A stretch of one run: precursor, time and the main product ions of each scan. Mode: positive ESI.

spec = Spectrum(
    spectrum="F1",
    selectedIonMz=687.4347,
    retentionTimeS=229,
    masses=[87.046, 89.059, 124.081, 133.085, 166.083, 177.114, 188.104, 199.124, 221.135, 276.158, 327.200, 656.914, 678.921, 679.425, 679.929, 681.417, 681.898, 687.436],
    heights=[10, 76, 12, 100, 8, 43, 8, 12, 13, 12, 9, 7, 79, 34, 13, 12, 8, 87]
)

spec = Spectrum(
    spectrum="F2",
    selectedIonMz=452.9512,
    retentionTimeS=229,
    masses=[80.054, 89.059, 102.067, 124.080, 133.085, 134.087, 144.075, 155.099, 164.103, 166.090, 177.112, 188.100, 199.123, 221.136, 235.795, 309.187, 336.186, 415.248],
    heights=[11, 100, 12, 22, 83, 10, 9, 25, 12, 17, 48, 20, 22, 13, 8, 7, 6, 7]
)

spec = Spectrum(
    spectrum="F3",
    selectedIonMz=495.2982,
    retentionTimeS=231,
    masses=[80.058, 87.042, 89.059, 124.080, 133.084, 144.077, 166.092, 177.111, 188.104, 199.127, 221.141, 265.158, 396.328, 397.327, 414.337, 415.341, 416.344, 495.295],
    heights=[3, 2, 9, 3, 13, 3, 5, 8, 3, 5, 7, 3, 52, 16, 100, 27, 5, 22]
)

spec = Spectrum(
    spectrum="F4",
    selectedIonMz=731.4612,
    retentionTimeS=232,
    masses=[87.043, 89.059, 133.085, 155.101, 177.111, 188.105, 221.140, 254.144, 265.167, 295.691, 722.901, 722.952, 723.445, 723.947, 725.929, 729.336, 729.387, 731.460],
    heights=[17, 51, 63, 12, 38, 11, 10, 18, 12, 9, 11, 21, 38, 27, 11, 11, 8, 100]
)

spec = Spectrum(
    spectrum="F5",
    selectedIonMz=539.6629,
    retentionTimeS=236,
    masses=[80.056, 87.042, 89.060, 124.081, 131.066, 133.085, 144.075, 166.088, 168.109, 177.113, 199.125, 221.138, 222.139, 265.163, 276.157, 287.179, 533.653, 533.991],
    heights=[10, 11, 98, 15, 12, 100, 12, 19, 9, 50, 15, 23, 15, 13, 9, 9, 11, 10]
)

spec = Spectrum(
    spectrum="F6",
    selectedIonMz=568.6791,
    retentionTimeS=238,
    masses=[89.058, 102.069, 133.084, 144.077, 146.094, 166.090, 168.104, 177.111, 188.104, 221.143, 232.130, 243.154, 254.145, 263.151, 265.167, 561.347, 563.679, 565.317],
    heights=[62, 14, 93, 15, 19, 18, 13, 100, 20, 26, 22, 12, 19, 13, 12, 12, 16, 16]
)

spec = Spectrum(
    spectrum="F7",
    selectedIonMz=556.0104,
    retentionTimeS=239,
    masses=[89.058, 102.070, 117.090, 124.080, 133.085, 146.093, 155.096, 166.090, 177.112, 199.128, 210.116, 215.130, 221.138, 243.152, 265.165, 303.183, 309.188, 523.307],
    heights=[68, 11, 10, 26, 100, 17, 17, 16, 66, 22, 17, 26, 50, 12, 10, 10, 11, 15]
)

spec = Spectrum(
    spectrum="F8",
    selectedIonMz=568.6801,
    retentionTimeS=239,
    masses=[87.043, 89.060, 102.070, 124.081, 133.085, 155.099, 166.092, 175.097, 177.113, 199.130, 221.137, 243.152, 265.167, 287.178, 298.170, 556.012, 564.660, 565.305],
    heights=[19, 78, 17, 16, 100, 19, 14, 15, 92, 14, 29, 26, 12, 14, 13, 11, 11, 14]
)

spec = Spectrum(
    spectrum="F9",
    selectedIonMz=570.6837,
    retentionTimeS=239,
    masses=[89.059, 102.067, 117.088, 133.085, 146.093, 155.100, 168.106, 177.113, 199.125, 210.118, 215.127, 221.137, 232.130, 254.143, 265.157, 562.996, 563.672, 564.650],
    heights=[64, 14, 11, 100, 12, 12, 20, 86, 31, 24, 19, 25, 16, 14, 15, 12, 11, 12]
)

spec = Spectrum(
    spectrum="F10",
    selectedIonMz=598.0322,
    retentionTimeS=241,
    masses=[87.041, 89.059, 102.068, 124.081, 133.085, 177.112, 199.125, 215.128, 221.138, 243.150, 298.167, 345.179, 470.263, 592.348, 593.999, 595.347, 596.354, 598.025],
    heights=[15, 72, 29, 14, 100, 57, 23, 22, 29, 18, 14, 20, 39, 22, 13, 55, 31, 15]
)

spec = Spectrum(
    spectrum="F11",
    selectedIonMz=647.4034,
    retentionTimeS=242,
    masses=[89.062, 133.087, 197.113, 215.128, 216.133, 260.164, 303.179, 347.207, 391.223, 611.356, 613.368, 627.348, 629.371, 630.374, 645.190, 645.310, 645.348, 647.402],
    heights=[10, 49, 7, 100, 8, 7, 20, 11, 8, 11, 9, 9, 25, 10, 8, 7, 9, 26]
)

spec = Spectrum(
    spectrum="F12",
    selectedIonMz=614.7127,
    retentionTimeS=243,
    masses=[87.041, 89.058, 102.065, 133.085, 155.093, 168.103, 175.101, 177.111, 180.103, 181.107, 188.102, 221.141, 232.128, 319.167, 375.230, 389.110, 441.269, 607.047],
    heights=[26, 67, 22, 100, 15, 29, 17, 91, 76, 24, 15, 36, 19, 22, 12, 12, 12, 19]
)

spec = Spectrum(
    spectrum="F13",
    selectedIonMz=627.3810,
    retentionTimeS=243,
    masses=[89.058, 115.074, 133.086, 146.094, 168.108, 177.113, 199.124, 215.129, 221.141, 265.171, 275.169, 291.171, 303.177, 609.327, 620.059, 624.033, 625.350, 627.388],
    heights=[69, 18, 100, 29, 32, 81, 21, 35, 41, 19, 20, 22, 20, 17, 20, 28, 24, 26]
)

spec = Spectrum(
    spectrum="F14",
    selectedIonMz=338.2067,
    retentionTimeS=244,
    masses=[87.045, 110.045, 118.060, 121.103, 131.083, 163.116, 177.065, 179.118, 181.126, 202.086, 203.036, 207.112, 247.184, 271.136, 297.166, 301.147, 302.088, 338.207],
    heights=[10, 9, 10, 8, 9, 9, 8, 24, 8, 10, 8, 42, 8, 8, 8, 11, 10, 100]
)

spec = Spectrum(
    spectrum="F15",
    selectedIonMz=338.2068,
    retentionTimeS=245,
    masses=[129.089, 137.074, 150.077, 159.076, 161.063, 164.098, 170.116, 178.085, 179.092, 179.119, 180.130, 186.071, 207.112, 255.166, 308.162, 310.129, 329.117, 338.208],
    heights=[6, 6, 6, 6, 5, 4, 4, 5, 6, 29, 6, 5, 22, 5, 5, 4, 5, 100]
)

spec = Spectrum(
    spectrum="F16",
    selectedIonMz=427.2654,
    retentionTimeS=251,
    masses=[112.074, 117.089, 119.082, 135.114, 153.088, 171.120, 175.133, 199.136, 223.185, 277.121, 308.994, 389.265, 415.666, 424.280, 425.197, 425.238, 425.281, 427.265],
    heights=[7, 10, 6, 5, 6, 5, 14, 5, 5, 8, 5, 5, 5, 7, 8, 10, 14, 100]
)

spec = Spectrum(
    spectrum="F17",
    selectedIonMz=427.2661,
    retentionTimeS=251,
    masses=[79.052, 89.058, 117.089, 120.082, 121.069, 151.116, 175.129, 177.109, 182.080, 215.136, 233.172, 343.136, 378.279, 381.103, 425.179, 425.222, 425.298, 427.271],
    heights=[5, 6, 25, 5, 5, 5, 9, 5, 5, 4, 4, 4, 4, 4, 6, 6, 11, 100]
)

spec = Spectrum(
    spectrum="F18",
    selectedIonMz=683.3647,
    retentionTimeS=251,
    masses=[144.079, 176.107, 178.081, 194.118, 204.104, 220.097, 266.101, 267.098, 268.115, 293.182, 303.167, 319.199, 391.190, 392.191, 595.345, 609.368, 666.352, 680.902],
    heights=[22, 21, 21, 25, 28, 25, 100, 19, 13, 15, 57, 15, 39, 39, 12, 12, 14, 12]
)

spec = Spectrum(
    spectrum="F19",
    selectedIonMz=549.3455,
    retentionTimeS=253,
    masses=[89.060, 133.085, 146.093, 177.114, 210.118, 225.140, 241.171, 271.146, 299.176, 300.183, 301.188, 424.264, 425.264, 426.273, 427.275, 547.276, 547.319, 549.342],
    heights=[3, 9, 4, 9, 3, 5, 6, 5, 32, 43, 12, 9, 3, 4, 6, 5, 16, 100]
)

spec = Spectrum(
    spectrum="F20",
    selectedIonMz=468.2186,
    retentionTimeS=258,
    masses=[89.053, 108.085, 171.115, 177.102, 192.142, 221.076, 297.128, 324.124, 343.126, 368.186, 390.178, 392.158, 395.049, 415.315, 452.209, 465.275, 466.241, 468.215],
    heights=[13, 13, 15, 23, 15, 14, 14, 19, 20, 13, 22, 13, 18, 18, 16, 15, 15, 100]
)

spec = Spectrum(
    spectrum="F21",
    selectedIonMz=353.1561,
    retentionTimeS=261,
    masses=[86.099, 119.084, 143.102, 145.100, 149.990, 151.110, 157.086, 175.109, 194.077, 195.124, 212.145, 230.085, 238.104, 253.125, 290.183, 293.139, 351.211, 353.156],
    heights=[17, 11, 13, 15, 11, 19, 15, 25, 13, 12, 23, 12, 12, 13, 13, 30, 13, 100]
)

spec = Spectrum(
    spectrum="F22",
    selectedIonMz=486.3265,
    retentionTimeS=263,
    masses=[127.110, 135.079, 143.105, 144.112, 145.101, 255.079, 329.188, 383.288, 412.327, 430.336, 450.301, 451.304, 468.318, 469.301, 470.294, 484.220, 484.288, 486.332],
    heights=[6, 8, 100, 6, 6, 6, 6, 6, 6, 12, 9, 6, 12, 14, 10, 13, 7, 50]
)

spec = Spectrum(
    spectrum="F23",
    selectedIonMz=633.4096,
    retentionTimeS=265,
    masses=[111.082, 133.087, 199.128, 200.132, 246.134, 388.285, 389.286, 390.289, 455.353, 470.275, 476.210, 528.994, 543.378, 544.380, 587.387, 596.035, 631.352, 633.412],
    heights=[9, 11, 7, 11, 12, 53, 15, 19, 9, 7, 7, 7, 13, 11, 10, 8, 10, 100]
)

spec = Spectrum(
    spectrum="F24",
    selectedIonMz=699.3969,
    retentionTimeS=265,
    masses=[133.087, 150.085, 210.111, 220.105, 254.138, 264.119, 265.129, 280.116, 282.135, 283.136, 347.194, 348.199, 379.221, 389.212, 407.217, 408.219, 470.275, 696.464],
    heights=[7, 6, 15, 6, 6, 13, 6, 18, 24, 8, 11, 6, 6, 11, 100, 15, 6, 7]
)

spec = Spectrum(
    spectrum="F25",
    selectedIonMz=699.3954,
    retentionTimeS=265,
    masses=[89.058, 210.115, 220.096, 221.102, 264.124, 280.124, 282.132, 303.165, 335.193, 347.194, 379.223, 388.284, 389.201, 407.218, 408.224, 409.223, 681.389, 697.390],
    heights=[5, 6, 5, 4, 5, 6, 20, 6, 5, 6, 6, 4, 6, 100, 25, 9, 4, 7]
)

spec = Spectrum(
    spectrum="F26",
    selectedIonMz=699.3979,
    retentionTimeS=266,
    masses=[89.060, 126.094, 174.093, 175.098, 210.112, 220.098, 254.138, 264.122, 280.117, 282.132, 303.169, 343.169, 347.196, 379.221, 389.207, 407.216, 408.220, 699.392],
    heights=[6, 4, 8, 4, 6, 6, 7, 25, 7, 15, 5, 4, 10, 9, 10, 100, 19, 6]
)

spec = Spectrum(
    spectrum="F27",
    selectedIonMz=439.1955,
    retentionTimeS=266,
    masses=[86.095, 95.084, 120.087, 143.083, 198.095, 208.059, 309.120, 311.147, 319.149, 377.151, 379.095, 380.199, 419.246, 428.274, 437.086, 437.177, 437.241, 439.196],
    heights=[10, 8, 9, 8, 12, 12, 10, 8, 26, 13, 9, 9, 9, 8, 9, 43, 12, 100]
)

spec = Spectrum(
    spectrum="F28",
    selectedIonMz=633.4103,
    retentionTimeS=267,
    masses=[89.059, 133.085, 166.094, 200.125, 211.145, 246.135, 370.271, 388.283, 389.287, 393.211, 425.272, 454.296, 497.369, 502.313, 543.374, 544.382, 614.322, 633.409],
    heights=[7, 17, 6, 19, 7, 12, 6, 51, 15, 6, 6, 8, 7, 7, 17, 17, 7, 100]
)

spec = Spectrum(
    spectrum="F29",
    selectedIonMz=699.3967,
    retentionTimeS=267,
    masses=[174.090, 192.099, 210.112, 251.158, 264.123, 265.127, 280.116, 282.132, 293.181, 303.171, 347.198, 379.218, 389.212, 405.209, 407.217, 408.221, 409.227, 595.358],
    heights=[6, 11, 14, 5, 15, 6, 6, 44, 4, 6, 4, 12, 10, 4, 100, 31, 8, 6]
)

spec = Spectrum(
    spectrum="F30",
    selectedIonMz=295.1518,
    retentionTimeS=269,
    masses=[81.071, 83.083, 136.075, 150.027, 153.124, 184.076, 193.119, 213.144, 235.125, 236.132, 242.175, 249.051, 255.117, 278.193, 279.227, 288.832, 291.128, 295.152],
    heights=[3, 4, 4, 3, 6, 3, 4, 4, 10, 4, 3, 4, 3, 3, 5, 5, 3, 100]
)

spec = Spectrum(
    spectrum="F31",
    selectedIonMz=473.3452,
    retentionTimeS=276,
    masses=[133.088, 137.098, 159.115, 175.080, 185.120, 215.075, 255.129, 296.004, 323.108, 369.060, 413.026, 438.337, 455.286, 455.316, 471.199, 471.268, 471.309, 473.346],
    heights=[12, 19, 18, 12, 12, 14, 11, 12, 14, 14, 12, 16, 18, 15, 20, 14, 39, 100]
)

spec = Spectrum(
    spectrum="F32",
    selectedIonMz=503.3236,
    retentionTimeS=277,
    masses=[89.060, 133.103, 135.116, 155.122, 178.169, 228.894, 229.159, 275.173, 390.255, 403.143, 411.128, 430.879, 431.236, 472.342, 485.338, 501.270, 501.350, 503.319],
    heights=[24, 23, 20, 13, 14, 15, 13, 13, 16, 13, 13, 14, 13, 14, 15, 17, 14, 100]
)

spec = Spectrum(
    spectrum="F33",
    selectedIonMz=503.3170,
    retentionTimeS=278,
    masses=[89.059, 133.078, 135.088, 163.020, 198.113, 207.094, 308.183, 331.140, 374.306, 388.287, 411.218, 429.707, 458.258, 500.299, 500.346, 501.307, 501.333, 503.324],
    heights=[18, 18, 11, 11, 11, 11, 12, 17, 11, 21, 11, 14, 12, 11, 11, 19, 17, 100]
)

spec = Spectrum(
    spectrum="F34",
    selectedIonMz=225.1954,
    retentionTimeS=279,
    masses=[97.102, 99.042, 100.113, 131.079, 143.118, 156.980, 167.064, 182.971, 203.104, 204.882, 216.996, 221.884, 225.198],
    heights=[6, 9, 17, 8, 10, 11, 9, 9, 15, 9, 10, 8, 100]
)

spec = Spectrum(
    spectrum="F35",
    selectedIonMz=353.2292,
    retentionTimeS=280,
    masses=[83.083, 115.958, 128.061, 133.091, 169.063, 171.137, 178.072, 179.039, 181.080, 239.074, 241.057, 273.138, 277.094, 287.088, 317.233, 336.193, 345.336, 353.229],
    heights=[8, 8, 7, 13, 13, 12, 18, 9, 8, 7, 8, 17, 10, 9, 7, 8, 9, 100]
)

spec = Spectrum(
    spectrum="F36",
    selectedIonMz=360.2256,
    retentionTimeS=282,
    masses=[84.087, 91.052, 119.062, 119.091, 131.082, 136.931, 137.964, 200.127, 227.168, 241.120, 252.097, 274.179, 279.224, 340.291, 341.194, 342.194, 350.740, 360.222],
    heights=[14, 15, 17, 22, 15, 16, 14, 15, 16, 16, 15, 15, 14, 15, 15, 17, 14, 100]
)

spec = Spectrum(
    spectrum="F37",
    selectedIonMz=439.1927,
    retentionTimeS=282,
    masses=[119.084, 151.076, 227.097, 227.167, 280.160, 301.068, 312.137, 319.156, 321.179, 357.222, 360.253, 380.185, 387.206, 395.154, 419.275, 437.182, 437.228, 439.198],
    heights=[7, 7, 6, 8, 7, 6, 6, 10, 7, 8, 7, 9, 8, 8, 6, 7, 24, 100]
)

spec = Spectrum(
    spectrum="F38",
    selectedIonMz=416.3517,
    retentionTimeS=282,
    masses=[119.087, 161.133, 162.138, 168.102, 172.006, 176.151, 178.129, 189.079, 190.075, 243.153, 258.149, 337.238, 351.194, 371.171, 382.214, 394.205, 394.735, 416.358],
    heights=[11, 17, 18, 15, 11, 16, 11, 12, 11, 16, 13, 18, 12, 12, 11, 11, 15, 100]
)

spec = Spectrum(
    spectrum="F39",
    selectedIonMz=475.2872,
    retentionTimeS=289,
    masses=[85.067, 133.099, 147.115, 166.096, 213.159, 225.123, 279.164, 281.168, 333.141, 388.129, 399.218, 419.251, 449.196, 459.343, 472.338, 473.267, 473.318, 475.282],
    heights=[13, 15, 21, 14, 15, 14, 15, 17, 14, 13, 13, 20, 18, 16, 20, 13, 23, 100]
)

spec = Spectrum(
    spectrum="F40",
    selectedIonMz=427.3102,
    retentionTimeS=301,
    masses=[89.059, 171.138, 172.141, 407.331, 409.280, 410.282, 427.309],
    heights=[2, 100, 13, 2, 17, 5, 3]
)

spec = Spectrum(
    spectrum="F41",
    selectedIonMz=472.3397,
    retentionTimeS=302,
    masses=[89.059, 133.085, 171.138, 172.142, 453.308, 454.311, 470.330],
    heights=[3, 3, 100, 10, 15, 5, 11]
)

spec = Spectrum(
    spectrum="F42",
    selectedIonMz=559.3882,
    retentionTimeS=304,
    masses=[89.059, 133.085, 171.138, 172.142, 177.113, 541.358, 542.363, 543.360, 559.388],
    heights=[4, 5, 100, 12, 3, 27, 7, 2, 16]
)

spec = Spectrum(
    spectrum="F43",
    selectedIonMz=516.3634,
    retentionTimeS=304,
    masses=[89.059, 133.087, 171.138, 172.141, 177.112, 497.332, 498.334, 514.359],
    heights=[4, 4, 100, 9, 3, 18, 6, 24]
)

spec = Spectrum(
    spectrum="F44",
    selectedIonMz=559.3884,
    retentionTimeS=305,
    masses=[89.059, 133.085, 171.138, 172.141, 177.111, 303.216, 541.359, 542.362, 559.387],
    heights=[5, 6, 100, 12, 4, 2, 31, 8, 20]
)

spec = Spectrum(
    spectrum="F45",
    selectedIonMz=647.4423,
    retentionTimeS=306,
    masses=[89.060, 133.086, 171.138, 172.142, 177.112, 629.411, 630.418, 647.441],
    heights=[5, 6, 100, 10, 3, 14, 4, 21]
)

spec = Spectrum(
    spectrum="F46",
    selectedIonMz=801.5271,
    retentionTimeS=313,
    masses=[309.258, 355.265, 371.257, 372.263, 373.274, 374.277, 391.284, 392.289, 406.295, 407.298, 408.311, 409.312, 411.250, 412.254, 413.266, 414.269, 799.513, 801.529],
    heights=[5, 5, 2, 3, 8, 3, 17, 7, 3, 3, 10, 3, 100, 26, 66, 16, 3, 8]
)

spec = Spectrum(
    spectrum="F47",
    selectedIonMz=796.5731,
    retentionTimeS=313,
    masses=[309.258, 325.252, 326.256, 353.247, 355.263, 371.258, 372.262, 373.273, 389.269, 390.273, 391.284, 392.287, 406.294, 407.298, 408.309, 411.250, 412.254, 413.266],
    heights=[9, 18, 7, 7, 13, 48, 12, 16, 35, 7, 32, 9, 55, 11, 17, 100, 18, 20]
)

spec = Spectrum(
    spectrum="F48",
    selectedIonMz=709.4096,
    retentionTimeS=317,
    masses=[169.097, 323.176, 355.263, 356.267, 373.262, 374.270, 389.268, 411.182, 411.251, 412.254, 413.264, 414.270],
    heights=[2, 3, 6, 3, 5, 3, 4, 2, 100, 25, 17, 3]
)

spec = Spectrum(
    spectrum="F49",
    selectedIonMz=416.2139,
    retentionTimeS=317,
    masses=[107.089, 119.084, 120.088, 129.052, 135.081, 136.082, 147.120, 159.114, 203.141, 221.154, 281.141, 341.203, 355.267, 373.133, 381.309, 391.148, 409.155, 414.268],
    heights=[2, 100, 6, 4, 15, 2, 2, 2, 2, 7, 3, 2, 5, 3, 3, 11, 5, 4]
)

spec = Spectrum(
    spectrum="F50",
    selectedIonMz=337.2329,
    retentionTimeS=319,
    masses=[116.062, 137.129, 161.134, 179.154, 203.092, 209.133, 218.167, 224.094, 225.167, 229.192, 233.043, 277.140, 278.150, 299.189, 317.173, 317.196, 335.162, 337.237],
    heights=[17, 12, 13, 11, 9, 10, 10, 11, 9, 11, 10, 12, 12, 10, 9, 9, 56, 100]
)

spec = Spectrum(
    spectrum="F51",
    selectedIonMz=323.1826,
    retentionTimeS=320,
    masses=[81.070, 123.117, 150.132, 163.150, 164.152, 165.092, 180.142, 181.146, 185.050, 203.151, 241.172, 244.162, 265.148, 265.184, 293.114, 301.163, 314.659, 323.185],
    heights=[5, 5, 4, 9, 8, 5, 4, 8, 5, 6, 5, 10, 5, 7, 4, 7, 5, 100]
)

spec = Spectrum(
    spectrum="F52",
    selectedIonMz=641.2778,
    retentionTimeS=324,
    masses=[131.081, 133.087, 171.119, 199.149, 200.148, 257.190, 259.167, 271.244, 459.232, 521.238, 579.278, 580.288, 581.258, 582.264, 638.320, 639.303, 639.368, 641.281],
    heights=[8, 6, 12, 23, 6, 6, 11, 6, 7, 28, 10, 7, 22, 16, 6, 31, 6, 100]
)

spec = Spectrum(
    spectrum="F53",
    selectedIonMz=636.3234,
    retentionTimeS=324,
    masses=[129.069, 131.083, 133.084, 133.099, 143.083, 145.100, 171.114, 199.149, 200.148, 257.188, 259.167, 437.253, 499.253, 519.260, 557.289, 559.274, 560.273, 579.279],
    heights=[19, 16, 13, 15, 20, 16, 14, 100, 12, 38, 44, 17, 12, 11, 27, 60, 20, 21]
)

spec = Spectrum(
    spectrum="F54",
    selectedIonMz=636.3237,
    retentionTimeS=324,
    masses=[131.084, 133.085, 143.089, 171.115, 199.148, 200.152, 257.186, 259.167, 260.165, 317.217, 319.191, 377.242, 498.286, 557.301, 559.281, 560.275, 579.273, 612.383],
    heights=[14, 10, 12, 19, 100, 19, 22, 26, 13, 10, 27, 11, 10, 23, 34, 27, 12, 10]
)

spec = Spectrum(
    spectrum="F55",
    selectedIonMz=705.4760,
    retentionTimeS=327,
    masses=[121.101, 149.131, 161.131, 169.103, 175.151, 189.165, 195.139, 215.178, 221.155, 229.196, 230.202, 247.172, 339.268, 340.268, 357.280, 358.282, 375.294, 376.293],
    heights=[4, 3, 4, 3, 3, 4, 4, 3, 4, 5, 3, 3, 8, 4, 100, 26, 11, 3]
)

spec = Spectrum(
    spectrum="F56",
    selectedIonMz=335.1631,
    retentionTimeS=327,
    masses=[81.067, 132.083, 133.100, 135.117, 137.134, 145.099, 167.083, 181.153, 223.122, 227.201, 237.129, 243.090, 257.207, 257.247, 271.168, 304.170, 324.149, 335.163],
    heights=[7, 7, 18, 7, 8, 8, 8, 7, 10, 16, 9, 7, 10, 7, 9, 12, 9, 100]
)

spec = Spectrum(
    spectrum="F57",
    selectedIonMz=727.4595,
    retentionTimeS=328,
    masses=[133.084, 161.135, 339.255, 357.277, 358.279, 359.285, 375.287, 413.266, 414.266, 415.282, 416.286, 417.291, 433.289, 434.295, 703.309, 721.315, 722.288, 725.333],
    heights=[2, 2, 3, 14, 4, 2, 2, 24, 5, 100, 29, 4, 20, 6, 3, 3, 2, 4]
)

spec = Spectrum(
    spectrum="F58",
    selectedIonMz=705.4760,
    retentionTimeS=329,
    masses=[175.149, 187.146, 195.138, 215.180, 221.154, 247.166, 261.185, 275.200, 337.253, 338.255, 339.266, 355.263, 356.266, 357.279, 358.281, 373.274, 374.277, 375.288],
    heights=[4, 3, 5, 4, 3, 5, 5, 3, 11, 4, 8, 44, 12, 100, 29, 45, 14, 11]
)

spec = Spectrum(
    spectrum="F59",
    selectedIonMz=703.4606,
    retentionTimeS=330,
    masses=[135.116, 195.134, 211.150, 215.178, 241.196, 247.168, 261.184, 319.241, 337.253, 338.257, 339.269, 355.264, 356.268, 357.278, 358.281, 373.273, 374.277, 375.283],
    heights=[4, 4, 6, 5, 4, 4, 4, 6, 31, 9, 6, 100, 20, 76, 16, 97, 26, 7]
)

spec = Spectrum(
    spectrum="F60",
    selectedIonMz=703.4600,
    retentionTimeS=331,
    masses=[121.100, 147.116, 161.129, 187.146, 189.164, 199.149, 247.171, 261.185, 337.252, 338.258, 339.266, 355.263, 356.267, 357.279, 358.282, 373.274, 374.279, 375.286],
    heights=[4, 3, 5, 3, 3, 4, 5, 4, 30, 8, 4, 100, 24, 50, 10, 99, 23, 6]
)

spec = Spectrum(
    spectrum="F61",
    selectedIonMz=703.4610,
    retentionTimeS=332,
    masses=[133.099, 147.119, 159.115, 187.147, 229.159, 261.187, 285.189, 285.225, 337.255, 338.258, 355.263, 356.268, 357.278, 358.280, 373.274, 374.276, 375.282, 423.178],
    heights=[6, 5, 4, 4, 6, 5, 5, 4, 24, 7, 100, 27, 47, 12, 79, 22, 5, 7]
)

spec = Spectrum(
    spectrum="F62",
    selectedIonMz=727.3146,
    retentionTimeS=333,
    masses=[225.161, 226.170, 285.181, 339.253, 357.287, 413.265, 414.273, 415.279, 416.281, 425.233, 607.276, 665.314, 667.297, 668.305, 703.303, 721.303, 725.331, 727.313],
    heights=[8, 8, 6, 13, 6, 100, 21, 31, 10, 6, 6, 6, 14, 6, 6, 11, 27, 57]
)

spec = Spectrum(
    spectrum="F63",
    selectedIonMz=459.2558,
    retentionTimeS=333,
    masses=[109.099, 147.085, 149.093, 149.134, 179.068, 209.109, 213.163, 221.149, 226.025, 239.154, 240.175, 407.192, 412.209, 435.227, 439.327, 457.271, 457.300, 459.259],
    heights=[5, 5, 5, 8, 4, 4, 4, 6, 5, 5, 4, 4, 6, 7, 8, 8, 5, 100]
)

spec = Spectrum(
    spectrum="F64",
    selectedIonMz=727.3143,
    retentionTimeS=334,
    masses=[157.098, 225.166, 245.163, 337.240, 339.247, 411.261, 413.268, 414.264, 415.271, 485.250, 496.238, 545.277, 607.285, 666.319, 667.307, 703.295, 725.336, 727.315],
    heights=[7, 11, 8, 8, 10, 7, 91, 10, 22, 8, 9, 11, 8, 11, 24, 12, 51, 100]
)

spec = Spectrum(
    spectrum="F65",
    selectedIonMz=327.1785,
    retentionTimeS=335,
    masses=[109.104, 131.080, 132.087, 149.143, 161.134, 201.120, 207.177, 215.109, 215.165, 217.111, 259.206, 271.202, 278.178, 303.182, 311.064, 324.128, 325.198, 327.179],
    heights=[6, 26, 12, 6, 10, 7, 6, 6, 6, 8, 6, 6, 7, 7, 6, 7, 9, 100]
)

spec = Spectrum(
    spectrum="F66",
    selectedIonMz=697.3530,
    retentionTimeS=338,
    masses=[89.059, 199.141, 221.142, 289.076, 350.174, 357.145, 361.065, 371.161, 372.166, 419.188, 439.263, 545.153, 582.659, 661.357, 663.375, 690.590, 695.397, 697.344],
    heights=[21, 11, 22, 12, 12, 25, 11, 100, 28, 15, 13, 14, 12, 14, 13, 13, 12, 26]
)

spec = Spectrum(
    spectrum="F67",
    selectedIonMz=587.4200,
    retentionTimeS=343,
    masses=[89.059, 133.086, 177.112, 199.169, 200.173, 569.389, 570.392, 587.419],
    heights=[5, 6, 2, 100, 12, 18, 5, 13]
)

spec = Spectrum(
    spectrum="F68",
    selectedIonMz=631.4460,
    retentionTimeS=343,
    masses=[89.060, 133.086, 177.112, 199.170, 200.173, 613.415, 614.421, 631.445],
    heights=[5, 5, 2, 100, 10, 14, 4, 14]
)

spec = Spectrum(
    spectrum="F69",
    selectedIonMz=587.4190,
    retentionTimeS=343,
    masses=[89.059, 133.084, 177.111, 199.169, 200.173, 569.391, 570.393, 584.276, 587.419],
    heights=[5, 6, 3, 100, 13, 26, 7, 3, 21]
)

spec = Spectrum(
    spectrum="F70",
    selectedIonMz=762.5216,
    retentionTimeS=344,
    masses=[89.059, 133.085, 177.112, 199.169, 200.172, 243.197, 745.496, 746.501, 762.524],
    heights=[6, 8, 3, 100, 15, 2, 3, 2, 56]
)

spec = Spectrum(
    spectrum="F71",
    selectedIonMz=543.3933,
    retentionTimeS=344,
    masses=[89.059, 133.085, 199.169, 200.173, 525.364, 526.369, 543.393],
    heights=[4, 5, 100, 15, 18, 5, 9]
)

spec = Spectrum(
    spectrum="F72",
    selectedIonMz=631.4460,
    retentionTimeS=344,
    masses=[89.059, 133.085, 177.111, 199.169, 200.171, 613.416, 614.419, 631.448],
    heights=[5, 5, 2, 100, 12, 15, 6, 18]
)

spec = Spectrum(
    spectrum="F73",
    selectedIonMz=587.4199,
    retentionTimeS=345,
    masses=[89.059, 133.085, 177.113, 199.169, 200.172, 569.389, 570.394, 587.420],
    heights=[6, 6, 3, 100, 13, 16, 4, 12]
)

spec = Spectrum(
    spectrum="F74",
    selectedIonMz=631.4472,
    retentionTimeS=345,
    masses=[89.058, 133.085, 177.113, 199.169, 200.173, 613.416, 614.420, 631.444],
    heights=[5, 9, 3, 100, 15, 14, 4, 17]
)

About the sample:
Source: Homo sapiens
Instrument: maXis
Study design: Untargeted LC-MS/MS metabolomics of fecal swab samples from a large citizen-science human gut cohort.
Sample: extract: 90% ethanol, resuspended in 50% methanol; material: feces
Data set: AmericanGut3K dataset
